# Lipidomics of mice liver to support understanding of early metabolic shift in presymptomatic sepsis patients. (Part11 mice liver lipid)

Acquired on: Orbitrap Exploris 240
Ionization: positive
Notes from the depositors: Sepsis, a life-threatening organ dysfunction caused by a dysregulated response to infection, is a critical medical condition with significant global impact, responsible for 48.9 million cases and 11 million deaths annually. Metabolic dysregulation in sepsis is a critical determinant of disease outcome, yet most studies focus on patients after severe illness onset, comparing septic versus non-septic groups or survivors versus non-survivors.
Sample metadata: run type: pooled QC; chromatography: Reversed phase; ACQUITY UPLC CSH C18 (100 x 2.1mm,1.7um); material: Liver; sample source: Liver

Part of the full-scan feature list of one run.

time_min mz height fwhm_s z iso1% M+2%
13.05 1051.153 7.5e5 9 1 66 43
13.05 686.573 6.4e5 9 1 46 -
13.05 1065.132 5.5e5 9 - - -
13.05 1011.326 4.9e5 18 1 75 -
13.06 1049.209 1.4e6 8 1 28 -
13.06 1050.157 5.6e5 6 - - -
13.06 1148.310 5.2e5 7 1 108 -
13.07 1086.248 1.1e6 7 1 97 97
13.07 1105.264 7.6e5 7 - - -
13.07 1066.134 6.0e5 7 1 95 72
13.07 892.214 3.9e5 5 1 63 -
13.07 1029.179 3.9e5 7 1 81 50
13.07 891.210 3.7e5 5 - - -
13.07 1027.178 3.7e5 6 - - -
13.08 908.238 4.6e6 6 1 86 78
13.08 1072.235 2.6e6 7 1 100 92
13.08 741.196 3.5e5 6 - - -
13.09 1117.227 5.3e5 4 - - -
13.09 782.573 5.0e5 3 - - -
13.09 1043.225 3.8e5 5 - - -
13.10 652.588 3.4e6 5 1 49 12
13.10 1208.003 3.4e6 4 1 94 38
13.10 575.503 1.9e6 5 1 36 -
13.10 1194.312 1.5e6 6 1 48 -
13.10 313.274 1.4e6 5 - - -
13.10 1139.254 1.2e6 6 1 49 -
13.10 1118.224 1.2e6 5 1 86 -
13.10 593.514 1.0e6 4 - - -
13.10 677.466 1.0e6 5 - - -
13.10 680.480 8.6e5 6 - - -
13.10 722.528 6.8e5 5 1 69 -
13.10 1121.222 6.5e5 5 1 54 -
13.10 1176.292 6.4e5 5 - - -
13.10 745.455 5.8e5 5 1 52 -
13.10 683.483 4.7e5 4 - - -
13.10 1315.246 4.4e5 4 - - -
13.10 371.241 3.7e5 5 - - -
13.10 811.096 3.5e5 6 - - -
13.11 834.257 2.9e6 5 1 70 63
13.11 1190.316 2.8e6 10 1 111 -
13.11 1255.188 1.9e6 5 1 106 88
13.11 1163.286 1.7e6 5 1 80 -
13.11 1162.288 1.4e6 5 - - -
13.11 1254.188 1.4e6 5 - - -
13.11 337.274 9.6e5 5 - - -
13.11 1177.297 9.1e5 4 1 92 55
13.11 924.270 8.8e5 7 - - -
13.11 666.604 7.5e5 4 - - -
13.11 1223.327 7.4e5 3 1 105 90
13.11 967.316 7.3e5 5 - - -
13.11 796.182 6.2e5 3 - - -
13.11 389.397 5.9e5 10 - - -
13.11 1284.216 5.1e5 5 - - -
13.13 651.146 4.0e6 4 1 53 39
13.13 1310.250 1.4e6 4 1 109 108
13.13 801.271 7.8e5 3 - - -
13.13 684.204 7.7e5 4 1 53 -
13.13 870.309 6.6e5 3 - - -
13.13 797.183 6.3e5 3 - - -
13.13 1166.282 5.4e5 6 1 57 -
13.13 953.265 5.4e5 3 - - -
13.13 743.548 5.1e5 5 - - -
13.13 482.405 4.7e5 9 - - -
13.13 727.235 4.0e5 3 - - -
13.14 802.285 3.7e6 3 1 72 -
13.14 709.515 7.5e5 5 - - -
13.14 664.457 6.6e5 6 - - -
13.16 1254.281 2.7e6 3 - - -
13.16 803.589 1.6e6 3 - - -
13.17 1057.287 3.4e6 5 - - -
13.17 308.026 3.0e6 5 - - -
13.17 225.043 2.9e6 5 - - -
13.17 268.072 2.6e6 4 - - -
13.17 1086.323 1.9e6 7 - - -
13.18 1098.323 5.2e6 3 - - -
13.18 371.101 4.8e6 4 - - -
13.18 268.082 3.6e6 4 - - -
13.18 445.120 3.6e6 5 - - -
13.18 268.581 3.1e6 4 - - -
13.18 746.569 2.9e6 7 1 67 -
13.18 1193.316 2.9e6 9 - - -
13.18 268.331 2.6e6 5 - - -
13.18 1125.319 2.6e6 3 - - -
13.18 268.831 2.5e6 4 - - -
13.18 1129.454 2.3e6 4 - - -
13.18 1123.319 2.1e6 3 - - -
13.18 341.018 1.9e6 4 - - -
13.18 268.322 1.9e6 4 - - -
13.18 281.051 1.7e6 5 - - -
13.18 415.037 1.4e6 3 - - -
13.18 767.564 1.4e6 6 - - -
13.18 760.059 1.3e6 7 - - -
13.19 429.089 2.6e6 4 - - -
13.19 227.022 2.2e6 3 - - -
13.19 1087.324 2.2e6 7 1 89 -
13.19 227.451 2.1e6 5 - - -
13.19 266.999 1.9e6 3 - - -
13.20 836.614 3.9e6 3 - - -
13.20 745.548 1.8e6 7 - - -
13.21 1026.282 5.0e6 8 1 87 91
13.21 601.518 2.9e6 4 - - -
13.21 619.529 2.8e6 3 - - -
13.22 876.303 4.4e6 4 1 76 86
13.22 1260.034 4.1e6 4 1 94 -
13.22 1011.251 1.9e6 6 - - -
13.22 739.546 1.8e6 3 1 60 81
13.22 1010.252 1.6e6 6 - - -
13.22 879.159 1.4e6 3 - - -
13.22 360.363 1.3e6 33 - - -
13.23 678.603 3.7e6 3 1 49 -
13.23 624.236 3.5e6 4 - - -
13.23 625.237 2.6e6 4 1 58 -
13.23 801.589 1.5e6 5 - - -
13.23 894.296 1.3e6 11 - - -
13.23 890.318 1.0e6 3 - - -
13.23 783.578 8.8e5 14 - - -
13.23 788.619 8.8e5 5 - - -
13.23 832.486 8.3e5 6 - - -
13.23 839.865 7.8e5 5 - - -
13.23 777.825 7.6e5 5 - - -
13.25 834.257 3.7e6 5 1 64 -
13.25 796.086 1.9e6 5 - - -
13.25 774.568 1.5e6 3 - - -
13.25 781.452 1.2e6 6 - - -
13.25 723.533 9.9e5 18 - - -
13.25 1010.322 9.3e5 3 - - -
13.26 1255.282 1.2e6 22 - - -
13.26 766.568 1.1e6 6 - - -
13.26 812.720 8.9e5 5 - - -
13.26 745.216 8.7e5 5 - - -
13.26 796.211 7.5e5 4 - - -
13.26 892.658 6.8e5 7 - - -
13.26 848.620 6.7e5 8 - - -
13.26 755.000 6.3e5 6 - - -
13.26 827.232 5.6e5 4 - - -
13.27 799.669 3.9e6 5 1 56 -
13.27 759.562 1.3e6 6 - - -
13.27 779.241 1.3e6 6 - - -
13.27 834.611 1.3e6 6 - - -
13.27 817.604 1.0e6 8 - - -
13.27 803.092 9.4e5 7 - - -
13.27 761.559 9.4e5 5 - - -
13.27 790.706 9.2e5 7 - - -
13.27 821.605 9.2e5 9 - - -
13.27 811.602 7.7e5 10 - - -
13.27 767.788 7.3e5 9 - - -
13.27 815.850 7.2e5 7 - - -
13.27 824.983 7.1e5 6 - - -
13.27 801.716 7.0e5 6 - - -
13.27 717.533 6.7e5 8 - - -
13.27 836.114 5.8e5 4 - - -
13.27 817.977 5.0e5 4 - - -
13.28 796.585 4.8e6 5 1 59 30
13.28 1296.343 4.1e6 4 1 116 -
13.28 773.653 2.8e6 5 1 58 -
13.28 769.565 1.1e6 7 - - -
13.28 785.582 1.0e6 9 - - -
13.28 823.354 9.0e5 3 - - -
13.28 750.558 8.4e5 15 - - -
13.28 757.227 8.4e5 6 - - -
13.28 1236.261 8.4e5 14 - - -
13.28 763.007 8.1e5 5 - - -
13.28 810.473 7.7e5 6 - - -
13.28 783.078 7.3e5 7 - - -
13.28 792.584 7.1e5 5 - - -
13.28 779.128 7.0e5 5 - - -
13.28 817.725 7.0e5 3 - - -
13.28 765.570 6.1e5 13 - - -
13.28 834.364 5.1e5 5 - - -
13.29 536.613 2.8e6 4 1 43 -
13.29 1222.326 2.5e6 4 1 122 -
13.29 844.648 1.4e6 5 - - -
13.29 775.909 1.1e6 8 - - -
13.29 822.602 1.0e6 6 - - -
13.29 798.474 1.0e6 10 - - -
13.29 797.715 9.7e5 6 - - -
13.29 790.467 9.3e5 7 - - -
13.29 782.244 8.5e5 5 - - -
13.29 792.137 8.2e5 7 - - -
13.29 787.465 7.4e5 4 - - -
13.29 848.999 7.1e5 5 - - -
13.29 757.892 7.0e5 4 - - -
13.29 830.737 7.0e5 5 - - -
13.29 837.866 7.0e5 6 - - -
13.29 798.088 6.6e5 4 - - -
13.29 881.648 6.4e5 4 - - -
13.29 771.567 6.2e5 6 - - -
13.29 844.998 5.3e5 5 - - -
13.30 777.574 1.5e6 4 - - -
13.30 790.584 1.0e6 10 - - -
13.30 769.345 9.6e5 4 - - -
13.30 753.332 9.2e5 5 - - -
13.30 389.397 8.9e5 16 - - -
13.30 772.679 8.9e5 6 - - -
13.30 783.910 8.6e5 5 - - -
13.30 852.625 8.5e5 3 - - -
13.30 927.689 8.1e5 4 - - -
13.30 828.733 8.0e5 8 - - -
13.30 818.102 7.6e5 5 - - -
13.30 826.856 7.0e5 4 - - -
13.30 849.601 6.9e5 5 - - -
13.30 1121.222 6.7e5 6 - - -
13.30 826.731 6.1e5 5 - - -
13.30 782.465 6.0e5 4 - - -
13.30 812.472 5.8e5 4 - - -
13.30 758.114 5.4e5 6 - - -
13.30 992.735 4.6e5 6 - - -
13.31 1002.286 9.0e5 14 - - -
13.31 784.579 8.2e5 9 - - -
13.31 784.021 7.2e5 5 - - -
13.31 768.567 6.9e5 8 - - -
13.31 1169.362 5.8e5 4 - - -
13.31 776.016 5.6e5 4 - - -
13.32 843.243 8.3e5 5 - - -
13.32 806.848 7.3e5 4 - - -
13.32 814.709 7.0e5 5 - - -
13.32 824.610 6.9e5 11 - - -
13.32 780.797 6.3e5 5 - - -
13.32 813.043 5.3e5 4 - - -
13.32 1178.193 4.7e5 4 - - -
13.33 667.527 1.3e6 8 - - -
13.33 764.568 1.3e6 8 - - -
13.33 795.256 9.5e5 5 3 73 -
13.33 610.540 9.3e5 4 - - -
13.33 762.561 8.1e5 6 - - -
13.33 769.455 7.7e5 5 - - -
13.33 848.653 6.3e5 5 - - -
13.33 1179.194 5.7e5 8 1 112 -
13.33 780.687 5.7e5 5 - - -
13.33 808.040 5.4e5 5 - - -
13.33 962.316 5.3e5 6 - - -
13.33 1270.238 4.8e5 3 - - -
13.34 982.258 1.2e6 3 - - -
13.34 835.616 7.2e5 6 - - -
13.34 798.367 6.4e5 3 - - -
13.34 686.572 6.1e5 3 - - -
13.34 782.130 5.7e5 5 - - -
13.34 1212.896 4.1e5 6 - - -
13.35 936.269 1.2e6 4 1 58 79
13.35 852.258 8.4e5 4 - - -
13.35 788.692 7.8e5 3 - - -
13.35 1254.190 7.4e5 10 1 113 -
13.35 638.656 6.9e5 8 - - -
13.35 777.463 6.7e5 4 - - -
13.35 811.486 6.5e5 3 - - -
13.35 1310.252 6.5e5 8 1 95 107
13.35 950.704 5.9e5 6 - - -
13.35 605.584 5.6e5 3 - - -
13.35 824.858 5.5e5 3 - - -
13.35 785.467 5.2e5 5 - - -
13.35 774.014 4.9e5 3 - - -
13.35 951.291 4.9e5 5 - - -
13.35 985.532 4.1e5 4 - - -
13.36 565.567 1.4e6 5 1 34 -
13.36 964.301 9.6e5 3 1 95 -
13.36 985.732 8.2e5 3 - - -
13.36 791.916 7.5e5 5 - - -
13.36 997.342 5.6e5 7 - - -
13.36 997.140 5.3e5 6 - - -
13.36 841.369 5.0e5 5 - - -
13.36 755.559 4.4e5 5 - - -
13.38 1049.156 3.6e6 6 - - -
13.38 1256.187 1.2e6 11 1 73 42
13.38 772.583 1.0e6 8 1 61 -
13.38 775.576 8.2e5 11 - - -
13.38 1155.181 8.0e5 6 - - -
13.38 778.911 6.6e5 5 - - -
13.38 771.013 6.5e5 8 - - -
13.38 788.466 6.1e5 8 - - -
13.38 814.602 5.3e5 5 3 114 -
13.38 1240.263 3.9e5 8 - - -
13.39 1051.155 4.9e6 6 1 57 36
13.39 1086.250 4.6e6 5 1 108 91
13.39 1065.133 2.7e6 6 1 83 97
13.39 802.632 1.7e6 5 1 44 -
13.39 1132.275 1.7e6 7 1 110 -
13.39 1027.180 1.6e6 5 1 98 96
13.39 1222.248 1.3e6 15 1 99 99
13.39 840.651 1.1e6 5 1 49 -
13.39 748.621 8.0e5 4 1 45 -
13.39 803.152 7.4e5 5 - - -
13.39 1256.425 4.8e5 6 - - -
13.39 853.303 3.7e5 4 - - -
13.40 1163.284 4.2e6 6 - - -
13.40 1050.150 4.2e6 6 - - -
13.40 758.222 3.9e6 4 1 70 53
13.40 1165.283 3.3e6 6 1 58 30
13.40 1195.313 2.0e6 6 1 49 -
13.40 804.592 1.6e6 5 1 53 -
13.40 1071.219 1.2e6 4 - - -
13.40 1070.218 1.1e6 4 - - -
13.40 780.590 1.0e6 5 - - -
13.40 1099.217 7.1e5 6 - - -
13.40 1161.269 7.0e5 7 - - -
13.40 1241.918 5.2e5 5 - - -
13.40 800.672 5.1e5 4 - - -
13.40 822.638 5.1e5 3 - - -
13.40 869.647 4.6e5 4 - - -
13.40 338.342 4.6e5 11 - - -
13.40 1227.246 4.1e5 5 - - -
13.41 662.572 2.1e6 8 1 43 -
13.41 937.127 1.1e6 4 1 90 76
13.41 668.530 7.4e5 8 - - -
13.41 794.313 7.3e5 3 - - -
13.41 683.501 5.8e5 3 - - -
13.41 796.311 4.5e5 6 - - -
13.41 781.912 3.6e5 3 - - -
13.42 818.195 1.5e6 3 1 70 48
13.42 952.302 1.1e6 3 - - -
13.42 800.268 1.0e6 5 1 77 60
13.42 1011.168 7.3e5 11 - - -
13.42 1148.311 6.8e5 3 1 105 -
13.42 1032.169 6.6e5 6 - - -
13.42 1179.194 5.2e5 8 - - -
13.42 955.303 4.8e5 3 - - -
13.42 1329.214 4.7e5 9 1 96 -
13.42 1227.324 4.5e5 6 - - -
13.42 882.491 3.7e5 6 - - -
13.43 1034.380 3.3e6 3 1 102 90
13.43 817.192 1.8e6 3 - - -
13.43 1208.277 7.2e5 14 - - -
13.43 1043.775 5.8e5 5 - - -
13.43 1020.355 5.6e5 6 - - -
13.43 758.999 5.3e5 5 - - -
13.43 872.817 5.1e5 5 - - -
13.43 1020.758 5.0e5 6 - - -
13.43 786.600 4.3e5 11 - - -
13.43 834.219 4.0e5 3 - - -
13.43 945.199 3.8e5 3 - - -
13.43 882.323 3.7e5 5 - - -
13.44 971.301 8.6e5 5 - - -
13.44 1055.385 5.0e5 3 - - -
13.45 288.922 7.3e5 19 - - -
13.45 758.854 5.5e5 6 - - -
13.45 758.568 4.2e5 11 - - -
13.46 849.272 4.4e6 6 1 79 -
13.46 774.636 7.0e5 7 1 59 -
13.46 902.006 5.5e5 3 - - -
13.46 1043.573 5.3e5 4 - - -
13.46 1066.991 5.2e5 3 - - -
13.46 905.336 4.4e5 3 1 86 -
13.46 866.662 4.1e5 5 - - -
13.46 438.379 3.6e5 6 - - -
13.47 852.268 9.6e5 10 1 37 -
13.47 1101.818 8.7e5 3 - - -
13.47 814.338 6.2e5 3 - - -
13.47 368.425 4.8e5 14 - - -
13.47 911.515 4.5e5 3 - - -
13.48 1176.294 2.6e6 5 1 95 76
13.48 1011.251 2.1e6 4 - - -
13.48 1141.202 2.1e6 4 1 53 43
13.48 1010.250 1.7e6 5 - - -
13.48 1140.202 1.7e6 3 - - -
13.48 1156.184 1.2e6 5 1 97 64
13.48 1155.182 8.4e5 5 - - -
13.48 1174.287 8.1e5 6 - - -
13.48 986.101 6.1e5 3 - - -
13.48 808.749 4.6e5 3 - - -
13.48 1025.262 4.2e5 3 - - -
13.48 580.567 4.0e5 3 - - -
13.48 628.195 3.8e5 6 - - -
13.48 304.300 3.7e5 7 - - -
13.49 1118.223 3.0e6 5 1 112 101
13.49 1084.344 2.4e6 6 1 107 88
13.49 877.160 1.6e6 4 1 84 81
13.49 950.202 1.1e6 6 1 94 48
13.49 802.247 7.9e5 4 - - -
13.49 1148.251 6.4e5 4 - - -
13.50 680.480 1.5e6 22 1 61 -
13.50 1175.284 1.1e6 6 - - -
13.50 1103.192 9.5e5 4 - - -
13.50 803.249 6.9e5 3 1 76 -
13.52 548.504 1.4e6 8 1 47 -
13.52 824.653 1.2e6 4 1 54 -
13.52 624.557 8.0e5 3 - - -
13.52 1344.240 6.7e5 10 - - -
13.52 964.780 5.0e5 5 - - -
13.52 850.669 4.3e5 3 - - -
13.53 862.287 4.9e6 3 1 79 72
13.53 980.333 4.6e6 3 1 94 75
13.53 945.199 4.2e6 3 1 83 72
13.53 998.290 3.5e6 5 1 86 86
13.53 929.222 2.8e6 3 1 93 95
13.53 950.286 1.6e6 3 - - -
13.53 1297.345 1.4e6 4 - - -
13.53 1446.159 1.3e6 3 1 107 -
13.53 1192.239 7.0e5 3 1 93 -
13.53 629.511 6.3e5 3 - - -
13.53 1201.171 5.3e5 3 1 76 -
13.53 1054.357 5.2e5 3 - - -
13.53 741.195 5.2e5 3 - - -
13.53 1178.193 4.6e5 8 - - -
13.53 1370.361 4.0e5 3 - - -
13.53 1374.360 3.8e5 3 - - -
13.53 1215.151 3.7e5 6 - - -
13.54 686.572 5.2e6 4 1 48 14
13.54 691.527 3.1e6 4 1 56 -
13.54 1387.193 2.2e6 3 1 105 91
13.54 708.511 2.1e6 21 1 44 -
13.54 951.289 1.8e6 4 - - -
